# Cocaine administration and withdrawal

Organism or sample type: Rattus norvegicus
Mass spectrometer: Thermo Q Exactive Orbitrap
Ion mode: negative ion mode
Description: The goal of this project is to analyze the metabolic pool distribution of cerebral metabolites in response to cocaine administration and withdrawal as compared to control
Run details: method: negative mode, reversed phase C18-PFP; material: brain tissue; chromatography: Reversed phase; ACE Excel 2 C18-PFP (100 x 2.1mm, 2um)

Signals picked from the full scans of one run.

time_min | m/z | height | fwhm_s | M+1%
5.52 | 833.6 | 1.7e5 | 5 | -
5.52 | 477.3 | 7.9e4 | 2 | -
5.52 | 346.4 | 7.8e4 | 8 | -
5.52 | 577.1 | 6.3e4 | 2 | -
5.52 | 810.6 | 5.5e4 | 4 | -
5.53 | 901.4 | 6.9e4 | 5 | -
5.53 | 357.3 | 2.6e5 | 2 | 24
5.53 | 871.4 | 4.9e4 | 3 | 74
5.55 | 295.3 | 2.5e6 | 2 | 22
5.55 | 500.3 | 7.3e5 | 1 | 27
5.55 | 875.2 | 9.1e4 | 5 | -
5.55 | 599.4 | 5.4e4 | 1 | -
5.56 | 976.9 | 4.6e4 | 3 | 94
5.56 | 559.6 | 1.1e5 | 3 | -
5.57 | 318.5 | 4.1e7 | 2 | 18
5.57 | 317.7 | 1.3e7 | 2 | -
5.57 | 637.4 | 3.1e6 | 2 | 28
5.57 | 316.7 | 1.8e6 | 2 | -
5.57 | 636.5 | 1.4e6 | 2 | -
5.57 | 476.3 | 1.2e6 | 2 | 23
5.57 | 364.3 | 5.5e5 | 2 | -
5.57 | 363.3 | 2.5e5 | 2 | -
5.57 | 953.1 | 1.5e5 | 2 | -
5.57 | 416.2 | 6.6e4 | 2 | -
5.57 | 403.4 | 6.1e4 | 2 | -
5.57 | 762.6 | 4.6e4 | 4 | -
5.57 | 664.0 | 4.5e4 | 3 | -
5.57 | 431.0 | 4.4e4 | 3 | -
5.58 | 635.5 | 4.5e5 | 2 | -
5.58 | 645.6 | 8.1e4 | 2 | -
5.58 | 541.9 | 7.1e4 | 2 | -
5.58 | 602.2 | 2.1e6 | 2 | 30
5.58 | 601.2 | 8.1e5 | 2 | -
5.58 | 333.4 | 2.6e5 | 2 | 26
5.58 | 615.8 | 2.2e5 | 3 | 26
5.58 | 599.9 | 8.8e4 | 1 | -
5.59 | 566.9 | 1.6e7 | 2 | 23
5.59 | 329.0 | 7.7e5 | 2 | 24
5.59 | 615.2 | 2.3e5 | 3 | -
5.59 | 367.1 | 1.3e5 | 2 | -
5.59 | 600.6 | 8.2e4 | 4 | -
5.59 | 800.5 | 6.9e4 | 3 | -
5.59 | 831.5 | 6.5e4 | 2 | -
5.59 | 730.0 | 4.4e4 | 2 | -
5.60 | 283.3 | 7.3e7 | 2 | 19
5.60 | 565.9 | 1.3e6 | 3 | -
5.60 | 616.2 | 2.3e5 | 2 | 40
5.60 | 589.6 | 1.7e5 | 2 | 39
5.60 | 607.0 | 1.2e5 | 2 | 36
5.60 | 328.3 | 1.1e5 | 2 | -
5.60 | 381.0 | 6.2e4 | 2 | -
5.60 | 629.9 | 6.0e4 | 2 | -
5.60 | 826.4 | 5.5e4 | 2 | -
5.60 | 249.2 | 4.6e4 | 3 | -
5.61 | 648.7 | 7.9e4 | 11 | -
5.61 | 628.9 | 5.8e4 | 2 | -
5.61 | 368.1 | 5.6e4 | 2 | 30
5.61 | 452.3 | 5.4e4 | 2 | -
5.61 | 445.4 | 1.5e5 | 40 | -
5.61 | 446.4 | 9.9e4 | 2 | -
5.61 | 801.5 | 9.3e4 | 3 | -
5.61 | 810.6 | 6.1e4 | 7 | -
5.61 | 728.8 | 5.6e4 | 2 | -
5.62 | 345.3 | 3.0e5 | 45 | -
5.62 | 578.1 | 1.5e5 | 2 | -
5.62 | 591.9 | 1.4e5 | 2 | 33
5.63 | 890.2 | 4.6e4 | 6 | -
5.64 | 309.3 | 2.0e6 | 2 | 22
5.64 | 359.4 | 6.2e4 | 3 | 27
5.65 | 478.3 | 7.1e5 | 2 | 28
5.65 | 363.2 | 2.0e5 | 2 | 26
5.65 | 275.3 | 1.3e5 | 2 | 22
5.65 | 257.3 | 6.8e4 | 2 | 15
5.65 | 392.9 | 5.5e4 | 3 | 19
5.65 | 219.2 | 5.0e4 | 3 | -
5.65 | 561.7 | 4.9e4 | 2 | -
5.66 | 295.3 | 9.5e4 | 2 | 24
5.67 | 554.0 | 2.7e5 | 2 | 30
5.67 | 568.0 | 2.5e5 | 2 | 26
5.67 | 452.3 | 2.7e5 | 2 | 25
5.68 | 796.1 | 4.7e4 | 5 | -
5.69 | 580.1 | 8.9e4 | 2 | -
5.69 | 594.0 | 6.3e4 | 2 | 33
5.69 | 875.3 | 1.3e5 | 5 | -
5.71 | 543.6 | 4.4e4 | 2 | 48
5.72 | 561.8 | 1.3e5 | 2 | 30
5.72 | 979.4 | 9.7e4 | 2 | 52
5.73 | 478.4 | 3.5e6 | 2 | 26
5.73 | 297.3 | 1.0e6 | 2 | 23
5.73 | 957.0 | 4.5e5 | 2 | 52
5.73 | 618.0 | 1.8e5 | 2 | 38
5.73 | 604.1 | 1.6e5 | 2 | 43
5.73 | 695.4 | 1.2e5 | 2 | 48
5.73 | 956.4 | 6.3e4 | 3 | -
5.75 | 874.7 | 7.9e4 | 5 | -
5.75 | 862.3 | 5.2e4 | 12 | -
5.76 | 594.0 | 4.5e5 | 2 | 20
5.76 | 580.1 | 4.1e5 | 2 | 25
5.76 | 564.4 | 4.6e4 | 3 | 44
5.76 | 601.9 | 4.5e4 | 2 | -
